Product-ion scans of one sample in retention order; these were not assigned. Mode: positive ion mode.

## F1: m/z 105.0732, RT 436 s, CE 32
- above 25% of base peak: 72.9372,73.0469,90.9478,91.0575
- 5-25%: 56.9425,86.9533,102.9475,105.0699
- below 5%: 53.0390,55.9349,58.9435,60.0811,61.0846,74.9529,79.0546,88.9322,103.0545

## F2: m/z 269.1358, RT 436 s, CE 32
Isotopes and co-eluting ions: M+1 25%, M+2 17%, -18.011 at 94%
- above 25% of base peak: 84.9592,100.9511,103.0209,123.0415,166.1240,181.0841

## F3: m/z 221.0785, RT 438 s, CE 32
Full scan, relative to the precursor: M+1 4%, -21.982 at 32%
- above 25% of base peak: 221.0771
- 5-25%: 84.9601,90.9762,161.0121,207.0127
- below 5%: 141.0053,163.0065,175.0038,179.0222,188.9707

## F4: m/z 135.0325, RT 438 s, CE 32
- above 25% of base peak: 84.9597
- 5-25%: 87.1001,91.9408,104.9484,106.9637
- below 5%: 58.9428,86.0966,88.9534,92.9479,102.9704,107.0857,120.9428

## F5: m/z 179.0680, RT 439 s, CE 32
- above 25% of base peak: 72.9373,84.9597,90.9479,104.9630,132.9585,132.9798,133.0164,161.0124,179.0662
- 5-25%: 56.9426,102.9700,104.9842,115.0066,116.9624,118.9437,146.9732,150.9692,159.0136

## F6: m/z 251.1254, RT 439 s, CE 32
- above 25% of base peak: 188.9683,193.0835,206.9801,218.9799,236.9921
- 5-25%: 174.9552,192.9657,202.9870,204.9664,220.9971
- below 5%: 84.9603,156.9467,236.9478

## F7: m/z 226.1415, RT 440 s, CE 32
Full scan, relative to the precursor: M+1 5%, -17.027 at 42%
- above 25% of base peak: 194.1153
- 5-25%: 84.9595,226.1426
- below 5%: 194.0733,201.9459,212.9488

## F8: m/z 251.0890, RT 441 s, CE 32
- above 25% of base peak: 188.9697,193.0837,206.9798,218.9810,236.9917,251.0874
- 5-25%: 84.9600,98.9844,174.9547,192.9649,204.9654
- below 5%: 53.0836,67.0882,202.9851,207.0494,220.9963,222.9773

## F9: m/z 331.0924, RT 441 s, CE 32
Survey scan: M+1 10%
- above 25% of base peak: 331.0920
- 5-25%: 254.0816,270.0774
- below 5%: 51.0089,93.9394,226.0839,253.0723

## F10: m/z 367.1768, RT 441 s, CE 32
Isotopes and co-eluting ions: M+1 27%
- above 25% of base peak: 70.0652,182.0968,252.1143,367.1776
- 5-25%: 73.0224

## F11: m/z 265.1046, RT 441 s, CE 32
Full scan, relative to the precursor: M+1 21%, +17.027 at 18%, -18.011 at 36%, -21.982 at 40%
- above 25% of base peak: 84.9597,202.9854,220.9960,265.1012
- 5-25%: 72.9364,144.9809,190.9837,205.0856,208.8832,219.8971,232.9282,232.9995,237.9114,251.0080

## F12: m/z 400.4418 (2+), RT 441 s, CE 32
- above 25% of base peak: 113.8592,128.1674,217.6440,335.3933,361.4023

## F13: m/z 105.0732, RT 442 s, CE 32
- above 25% of base peak: 72.9372,73.0469,90.9479,91.0574
- 5-25%: 56.9425,86.9531,102.9474,105.0702
- below 5%: 53.0387,55.9350,58.9427,59.0688,60.0816,61.0846,74.9529,79.0545,103.0540

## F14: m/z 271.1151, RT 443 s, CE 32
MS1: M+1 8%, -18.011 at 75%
- above 25% of base peak: 84.9601,197.0804,200.9178,256.9087,271.1126
- 5-25%: 81.9600,123.0426,137.0573,182.9094,201.9158,203.8830,228.9121,256.9656

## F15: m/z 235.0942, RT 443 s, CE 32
- above 25% of base peak: 84.9600,102.0539,188.9711,189.0465,190.9785,193.0047,202.8964,207.0547,220.9055,220.9910

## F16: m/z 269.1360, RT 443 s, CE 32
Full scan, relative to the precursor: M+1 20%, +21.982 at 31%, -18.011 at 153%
- above 25% of base peak: 84.9595,123.0426,222.9003

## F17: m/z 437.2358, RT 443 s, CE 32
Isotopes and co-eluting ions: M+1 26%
- above 25% of base peak: 437.2357
- below 5%: 59.9461

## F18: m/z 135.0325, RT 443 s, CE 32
- above 25% of base peak: 84.9598
- 5-25%: 58.9427,87.1001,91.9405,104.9480,106.9644
- below 5%: 86.0966,88.9530,92.9482,102.9705,107.0494,107.0862,120.9434

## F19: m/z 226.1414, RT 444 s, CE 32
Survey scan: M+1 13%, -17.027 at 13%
- above 25% of base peak: 194.1154
- 5-25%: 226.1425
- below 5%: 84.9594,90.9762,212.9457

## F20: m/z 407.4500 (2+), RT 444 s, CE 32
- above 25% of base peak: 349.4134,361.4111,375.4227
- 5-25%: 69.3916,82.1519,354.9138

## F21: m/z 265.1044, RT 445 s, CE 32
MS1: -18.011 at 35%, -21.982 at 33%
- above 25% of base peak: 84.9597,190.9852,202.9848,208.8824,220.9954,232.9961,251.0070
- 5-25%: 98.9752,180.0731,232.9278

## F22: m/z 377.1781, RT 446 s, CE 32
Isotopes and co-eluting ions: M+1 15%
- above 25% of base peak: 377.1780
- below 5%: 56.9304

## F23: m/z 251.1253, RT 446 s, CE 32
- above 25% of base peak: 188.9694,206.9798,218.9802,236.9911
- 5-25%: 70.0651,84.9598,116.0714,174.9550,192.9657,193.0848,202.9856,204.9651,220.9972,232.9993,236.9426
- below 5%: 80.9485,146.9723

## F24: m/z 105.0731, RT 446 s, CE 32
- above 25% of base peak: 72.9373,73.0468,90.9479,91.0574
- 5-25%: 56.9425,86.9535,102.9478,105.0700
- below 5%: 53.0391,55.9349,59.0696,61.0845,74.9528,79.0546,88.9327

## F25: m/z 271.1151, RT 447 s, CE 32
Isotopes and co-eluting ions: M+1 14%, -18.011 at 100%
- above 25% of base peak: 84.9596,197.0799,200.9173,256.9057,257.9049,271.1152
- 5-25%: 123.0407,218.8915,228.9146,240.7683,240.9669

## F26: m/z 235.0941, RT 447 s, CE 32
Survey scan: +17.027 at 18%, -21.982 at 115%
- above 25% of base peak: 189.0439,220.9871,235.0929
- 5-25%: 84.9596,102.0550,148.8338,163.0278,179.1066,188.9680,191.1166,202.9801

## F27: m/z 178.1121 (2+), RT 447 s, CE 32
- above 25% of base peak: 84.9596,88.0217,145.9669,163.9769,178.1130
- 5-25%: 72.9369,90.9476,102.9700,104.9635,105.9346,118.9423,127.9555,132.9583,132.9789,144.9589,161.0119,170.0966,170.6006

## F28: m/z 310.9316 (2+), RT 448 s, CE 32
- above 25% of base peak: 53.0497,56.3353,71.5564,107.6678,206.8657,208.8843,218.8683,220.8831,262.4607,264.8752,284.8840,296.9147

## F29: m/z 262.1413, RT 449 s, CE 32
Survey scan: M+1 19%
- above 25% of base peak: 262.1407
- 5-25%: 84.9595,174.8995,192.9101,248.9012,248.9674
- below 5%: 190.8742,208.8831,230.8914

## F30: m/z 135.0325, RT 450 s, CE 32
- above 25% of base peak: 84.9598
- 5-25%: 58.9429,87.1000,91.9406,104.9482,106.9644
- below 5%: 86.0963,92.9482,102.9697,107.0852

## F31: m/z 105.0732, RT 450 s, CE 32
- above 25% of base peak: 72.9372,73.0468,90.9478,91.0576
- 5-25%: 56.9427,86.9531,102.9477,105.0703
- below 5%: 55.9346,60.0451,60.0812,61.0846,74.9528,79.0545,88.9322,91.9400,103.0542

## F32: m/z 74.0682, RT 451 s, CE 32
- above 25% of base peak: 56.0499,56.0580,57.0339,58.0655,59.0734
- 5-25%: 57.0449

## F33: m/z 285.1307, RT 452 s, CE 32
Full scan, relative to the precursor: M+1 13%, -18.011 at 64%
- above 25% of base peak: 84.9602,123.0422,197.0793,242.9310,256.8831,285.1266
- 5-25%: 158.0705,166.8205,166.8761

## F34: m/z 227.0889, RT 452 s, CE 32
- above 25% of base peak: 84.9598,90.9769,159.0139,168.9257,182.9922,183.9131,185.9297,186.9364,203.9393,212.9483,227.0877
- 5-25%: 134.9589,144.9971,158.9649,183.7825,210.9909,213.0025,213.9582

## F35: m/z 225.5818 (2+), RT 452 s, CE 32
- above 25% of base peak: 84.9599,129.5239,130.9816,144.9976,148.5322,157.5381,183.0120,194.1154,207.0363,209.0306,210.9516,211.0461,225.5842,228.0435,229.0114,229.0741
- 5-25%: 184.0720,242.9313

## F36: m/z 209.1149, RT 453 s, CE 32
- above 25% of base peak: 84.9599,158.9740,176.9838,209.1166
- 5-25%: 72.9374,90.9477,99.0798,114.9845,130.9793,132.9946,148.9905,162.9916,183.9126,191.0694,191.1068,194.9907
- below 5%: 55.9349,102.9476

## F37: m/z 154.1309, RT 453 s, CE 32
- above 25% of base peak: 90.9035,113.0191,122.9295,140.9402,141.0138
- 5-25%: 89.9063,90.9479,95.0085,99.0035,106.9438,108.9594,121.9319,123.0031,127.0344,136.1209
- below 5%: 71.9523,80.9933,102.9484

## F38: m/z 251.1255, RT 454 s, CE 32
- above 25% of base peak: 188.9693,206.9805,218.9806,236.9911
- 5-25%: 84.9605,98.9847,174.9534,192.9648,193.0829,204.9649,220.9963,222.9771,233.0764

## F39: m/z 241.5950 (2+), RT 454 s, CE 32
- above 25% of base peak: 183.9124,201.9230,227.9384
- 5-25%: 148.5316,159.0656,181.0481,185.9272,196.9192,203.9382,213.9227,219.9322,225.5822,227.0176,229.0030,229.9199,232.5894
- below 5%: 165.9019,182.9421

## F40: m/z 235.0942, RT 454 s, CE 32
- above 25% of base peak: 84.9600,220.9837,235.0958
- 5-25%: 149.0650,163.0280,163.1884,188.9687,189.0437,202.9754,207.0545,220.9046

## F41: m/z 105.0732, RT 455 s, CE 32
- above 25% of base peak: 72.9372,73.0469,90.9477,91.0575
- 5-25%: 55.9349,56.9426,86.9532,102.9479,105.0701
- below 5%: 53.0391,58.9427,60.0811,61.0843,74.9529,79.0544

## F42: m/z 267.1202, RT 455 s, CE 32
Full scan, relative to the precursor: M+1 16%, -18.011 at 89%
- above 25% of base peak: 267.1223
- 5-25%: 84.9599,253.0531

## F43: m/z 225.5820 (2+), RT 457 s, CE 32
- above 25% of base peak: 84.9597,144.9980,183.0136,194.1138,207.0356,209.0298,210.9501,211.0442,228.0431,229.0120,242.9302
- 5-25%: 130.9818,183.9307,192.9407,201.9423,202.3588,210.9998,228.9589

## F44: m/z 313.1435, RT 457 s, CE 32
- above 25% of base peak: 91.0544,299.0620
- 5-25%: 149.0245,281.0500,283.0306,297.0471
- below 5%: 84.9597,181.0845,238.8788,265.0194,266.9990,299.1402,300.0658

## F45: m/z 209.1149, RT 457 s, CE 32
- above 25% of base peak: 84.9598,158.9733,176.9845,209.1164
- 5-25%: 72.9374,90.9481,102.9485,102.9696,114.9841,116.9642,130.9791,131.0002,132.9948,144.9809,148.9899,162.9930,177.0544,194.9953

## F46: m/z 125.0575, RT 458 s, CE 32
- above 25% of base peak: 111.0234
- 5-25%: 78.9970,92.9006,93.0126,97.0080,108.9411,125.0587
- below 5%: 77.0176,79.0540,80.0493,92.9491,97.0636,97.0760,107.0272,107.0854,108.0441,110.9567

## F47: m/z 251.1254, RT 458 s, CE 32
- above 25% of base peak: 188.9694,206.9795,218.9803,236.9925
- 5-25%: 84.9598,98.9840,156.9454,158.9587,174.9545,192.9641,193.0836,202.9864,204.9658,220.9948,232.9928
- below 5%: 159.0129

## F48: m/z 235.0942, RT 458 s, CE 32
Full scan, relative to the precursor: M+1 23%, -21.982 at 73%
- above 25% of base peak: 84.9595,207.0566,220.9850,235.0918
- 5-25%: 66.0767,179.1068,189.0444,190.9736,202.9805,203.0605,216.9949

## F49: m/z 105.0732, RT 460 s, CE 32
- above 25% of base peak: 72.9372,73.0469,90.9478,91.0575
- 5-25%: 56.9424,86.9532,102.9481,105.0704
- below 5%: 53.0388,55.9347,60.0811,61.0842,74.9532,88.9320,103.0524

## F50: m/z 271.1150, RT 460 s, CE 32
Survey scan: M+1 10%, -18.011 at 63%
- above 25% of base peak: 84.9597,125.0219,182.9081,197.0806,200.9181,228.9142,256.9099,257.0346,257.9053
- 5-25%: 65.0452

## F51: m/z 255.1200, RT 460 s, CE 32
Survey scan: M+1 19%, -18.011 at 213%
- above 25% of base peak: 84.9597,240.9373,241.0344,255.1210
- 5-25%: 80.9481,139.0728,196.9179,214.9228,222.9225,223.0618,225.0427,227.0220

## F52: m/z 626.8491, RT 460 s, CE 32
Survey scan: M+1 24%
- above 25% of base peak: 139.5939,187.4654,356.5087,370.2506,449.9049,467.9046

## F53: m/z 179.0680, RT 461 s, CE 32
- above 25% of base peak: 72.9371,84.9597,104.9635,104.9846,118.9428,132.9584,132.9800,133.0171,161.0122,179.0656
- 5-25%: 90.9484,102.9701,115.0066,116.9628,146.9734,150.9675,163.0016,164.9847

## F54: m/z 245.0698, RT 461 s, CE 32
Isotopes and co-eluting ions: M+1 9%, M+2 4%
- above 25% of base peak: 170.0601,213.0434,231.0540
- 5-25%: 84.9595,183.9120,195.0330,213.9590,217.9539,218.8683
- below 5%: 70.0650,120.0804,153.0222,157.0174,199.9440,201.9225,212.9461,220.8833,231.9690

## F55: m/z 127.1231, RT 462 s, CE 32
- above 25% of base peak: 113.0190
- 5-25%: 80.9928,84.0807,95.0083,99.0036
- below 5%: 78.9966,82.0649,100.0751,109.0257,111.0234,127.1227

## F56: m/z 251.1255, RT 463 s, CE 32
- above 25% of base peak: 188.9692,206.9795,218.9810,222.0556,236.9916
- 5-25%: 84.9600,98.9838,130.9805,149.9648,174.9543,192.9629,193.0828,202.9853,204.9647,219.0592,220.9961,236.9495,237.0720

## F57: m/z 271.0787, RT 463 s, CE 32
- above 25% of base peak: 84.9598,197.0783,200.9179,228.9134,256.9064
- 5-25%: 123.0421,137.0572,228.1252,257.9089

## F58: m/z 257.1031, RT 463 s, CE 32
- above 25% of base peak: 186.1033,242.9287,257.1019
- 5-25%: 84.9596,168.9279,182.9076,186.9384,196.9230,198.9036,200.9180,214.0980,214.9337,216.9146,224.9183,234.9208
- below 5%: 180.8919,204.9504,243.0154

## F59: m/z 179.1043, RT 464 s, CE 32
- above 25% of base peak: 72.9373,84.9597,104.9630,132.9585,132.9796,133.0163,161.0121,179.1060
- 5-25%: 86.9538,90.9477,102.9697,104.9852,115.0068,116.9629,118.9432,146.9733,150.9692,164.9848

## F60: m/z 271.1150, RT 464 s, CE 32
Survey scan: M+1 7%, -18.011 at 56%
- above 25% of base peak: 197.0788,200.9170,256.9077,271.1189
- 5-25%: 84.9599,123.0414,125.0208,137.0570,216.8870,228.9126,257.9060

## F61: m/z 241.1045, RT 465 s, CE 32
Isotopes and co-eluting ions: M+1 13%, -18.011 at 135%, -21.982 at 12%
- above 25% of base peak: 183.9119,241.1051
- 5-25%: 84.9601,196.9221,201.9222,223.1635,226.9586,227.0250,227.9388,229.0016,229.9216
- below 5%: 55.9352,105.0343,181.0470,203.9403,209.1153,211.0293,213.9258

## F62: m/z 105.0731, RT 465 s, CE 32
- above 25% of base peak: 72.9372,73.0469,90.9479,91.0575
- 5-25%: 56.9424,86.9534,102.9473,105.0705
- below 5%: 53.0392,55.9350,58.9427,60.0811,61.0842,74.9528,79.0548,88.9320

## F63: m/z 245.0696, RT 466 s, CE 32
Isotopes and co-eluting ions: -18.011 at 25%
- above 25% of base peak: 183.9123,199.9431,213.0459,213.9578,217.9548,218.8687,231.0568
- 5-25%: 84.9594,113.0350,164.9019,168.9241,195.0325,201.9218,202.8745,203.8819,203.9386,212.9439,220.8838

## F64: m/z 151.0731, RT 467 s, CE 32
- above 25% of base peak: 72.9372,86.9531,88.9684,104.9634
- 5-25%: 56.9425,74.9529,88.9322,89.9398,90.9478,102.9477,118.9429,118.9791,122.9739,132.9583,136.9898
- below 5%: 84.9598,100.9315,119.0194

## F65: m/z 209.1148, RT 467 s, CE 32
- above 25% of base peak: 84.9599,132.9948,158.9736,176.9842,209.1173
- 5-25%: 72.9371,90.9481,99.0798,100.9535,102.9479,114.9839,130.9798,144.9825,148.9900,149.0970,162.9938,177.0138,194.9929

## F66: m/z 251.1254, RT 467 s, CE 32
- above 25% of base peak: 188.9692,206.9800,218.9807,236.9913
- 5-25%: 84.9602,98.9839,147.0545,156.9443,192.9652,193.0832,202.9856,204.9645,220.9968,232.9928,237.0707

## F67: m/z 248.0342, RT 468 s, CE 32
- above 25% of base peak: 84.9603,102.9473,118.8827,159.0658,185.9109,185.9955,215.9599,216.0101,219.9536

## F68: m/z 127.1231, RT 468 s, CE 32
- above 25% of base peak: 113.0190
- 5-25%: 80.9928,84.0810,95.0085,99.0034
- below 5%: 71.0488,81.0693,82.0643,92.9923,93.0124,100.0745,109.0243,111.0225,127.1219

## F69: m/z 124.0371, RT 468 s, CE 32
- above 25% of base peak: 111.0235,124.0389
- 5-25%: 59.9307,91.9040,92.9005,93.0122,96.0426,97.0079,107.9440,108.9421,109.9668,112.0402
- below 5%: 72.9327,82.0743,92.9494,110.9577

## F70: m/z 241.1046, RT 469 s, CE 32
- above 25% of base peak: 183.9122,201.9225,227.0209,227.9392,229.0014,241.1071
- 5-25%: 55.9346,84.9601,105.0338,185.9277,196.9223,203.9399,210.9892,211.0302,219.9338,223.1649,226.9541,229.9189

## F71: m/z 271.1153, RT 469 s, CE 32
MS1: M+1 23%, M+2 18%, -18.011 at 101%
- above 25% of base peak: 84.9596,182.9068,184.0436,197.0790,200.9168,228.9126,256.9050,257.9044,271.1116
- 5-25%: 229.9097,239.0616

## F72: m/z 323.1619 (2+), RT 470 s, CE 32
- above 25% of base peak: 168.1010,182.1180,208.8837,218.8689,308.9384,323.1606
- 5-25%: 72.9378,131.0483,190.8728,202.8754,220.8839,248.8817,258.8615,276.8755,277.0942,314.1576,464.2083,506.8974

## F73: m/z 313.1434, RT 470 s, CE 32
- above 25% of base peak: 281.0516,299.0618
- 5-25%: 91.0543,149.0234,265.0219,283.0308,297.0465
- below 5%: 73.0476,267.0011

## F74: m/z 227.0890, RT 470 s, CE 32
- above 25% of base peak: 84.9597,90.9765,159.0141,168.9251,182.9908,183.9123,186.9370,203.9390,212.9482
- 5-25%: 91.0538,134.9590,144.9989,151.8992,185.9287,210.9904,212.9951,213.9606,227.0859

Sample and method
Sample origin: Homo sapiens
Mass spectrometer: Thermo Q Exactive HF-X Orbitrap
Run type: standard
Material: NIST SRM 1950 blood plasma
Sample: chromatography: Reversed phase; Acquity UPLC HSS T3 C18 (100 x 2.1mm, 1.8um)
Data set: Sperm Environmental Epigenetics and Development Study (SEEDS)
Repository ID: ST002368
